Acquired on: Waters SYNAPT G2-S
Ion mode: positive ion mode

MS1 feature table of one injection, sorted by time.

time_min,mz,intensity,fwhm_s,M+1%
14.16,885.729,8.8e2,16,-
14.16,903.732,8.8e2,98,-
14.16,629.556,8.6e2,37,-
14.16,842.609,7.8e2,17,-
14.16,916.676,7.7e2,19,-
14.16,874.632,7.6e2,27,-
14.16,778.664,7.4e2,25,-
14.16,752.646,7.3e2,33,-
14.16,985.716,6.8e2,14,-
14.16,743.532,6.7e2,54,-
14.16,895.655,6.3e2,18,-
14.16,173.085,6.2e2,75,-
14.16,736.616,5.9e2,89,-
14.16,767.591,5.7e2,12,-
14.19,659.509,1.2e4,89,40
14.19,688.609,6.4e3,37,-
14.19,745.547,2.8e3,27,51
14.19,771.563,2.5e3,31,47
14.19,957.690,2.2e3,29,46
14.19,773.579,2.0e3,14,-
14.19,839.591,1.5e3,54,61
14.19,815.590,1.3e3,27,-
14.19,761.574,1.2e3,14,-
14.19,591.503,1.1e3,35,-
14.19,814.579,1.1e3,14,-
14.19,923.679,1.1e3,19,-
14.19,783.567,1.0e3,60,57
14.19,670.557,8.5e2,12,-
14.19,843.625,8.4e2,31,-
14.19,465.363,7.0e2,31,-
14.19,687.537,6.1e2,31,-
14.19,1007.725,6.0e2,23,-
14.19,921.698,6.0e2,23,-
14.19,723.572,5.7e2,17,-
14.23,941.696,2.4e3,54,-
14.23,939.672,1.6e3,23,-
14.23,759.563,1.6e3,29,-
14.23,862.635,1.5e3,87,55
14.23,969.718,1.3e3,23,-
14.23,971.739,1.2e3,18,-
14.23,685.526,1.2e3,14,-
14.23,663.538,1.1e3,23,-
14.23,721.558,8.0e2,62,-
14.23,733.551,7.7e2,35,-
14.23,929.657,7.5e2,37,-
14.23,743.586,7.3e2,98,-
14.23,897.662,7.1e2,12,-
14.23,607.479,6.5e2,21,-
14.23,817.602,6.3e2,29,-
14.28,617.520,1.3e4,112,38
14.28,937.666,1.3e3,16,-
14.28,338.347,1.2e3,12,-
14.28,799.596,1.2e3,14,-
14.28,785.574,1.1e3,25,-
14.28,757.549,9.9e2,75,-
14.28,909.729,8.5e2,52,-
14.28,951.714,8.2e2,37,67
14.28,775.591,6.1e2,16,-
14.32,643.536,9.8e3,114,45
14.32,672.635,7.5e3,112,45
14.32,689.613,2.8e3,110,39
14.32,789.573,2.1e3,27,60
14.32,696.586,1.8e3,62,-
14.32,182.193,1.3e3,37,-
14.32,663.462,1.0e3,23,-
14.32,755.589,9.2e2,89,-
14.32,749.569,9.1e2,21,-
14.32,839.301,8.9e2,29,-
14.32,911.644,8.5e2,37,-
14.32,771.618,8.3e2,50,-
14.32,757.602,6.4e2,87,-
14.35,945.723,5.5e3,39,-
14.35,701.542,1.8e3,31,-
14.35,941.721,1.1e3,18,92
14.35,729.572,1.0e3,89,-
14.38,943.711,7.8e3,31,61
14.38,917.694,3.6e3,62,63
14.38,939.687,2.1e3,41,-
14.38,955.674,1.6e3,27,-
14.38,913.668,1.5e3,31,-
14.38,647.566,1.3e3,60,-
14.42,927.735,6.6e3,42,61
14.42,861.630,2.9e3,44,-
14.48,953.386,1.9e4,17,-
14.48,1021.483,1.7e4,21,-
14.48,893.923,1.7e4,21,-
14.48,953.586,1.6e4,17,-
14.48,953.318,1.6e4,17,96
14.48,953.451,1.5e4,21,-
14.48,894.112,1.5e4,21,-
14.48,893.799,1.4e4,21,-
14.48,1021.555,1.3e4,21,-
14.48,1021.697,1.2e4,21,-
14.48,1021.628,1.2e4,21,-
14.48,1021.340,1.2e4,17,64
14.48,1099.979,1.1e4,23,-
14.48,1021.410,1.1e4,21,-
14.48,1100.057,1.0e4,19,-
14.48,894.175,1.0e4,21,-
14.48,1021.271,9.7e3,15,87
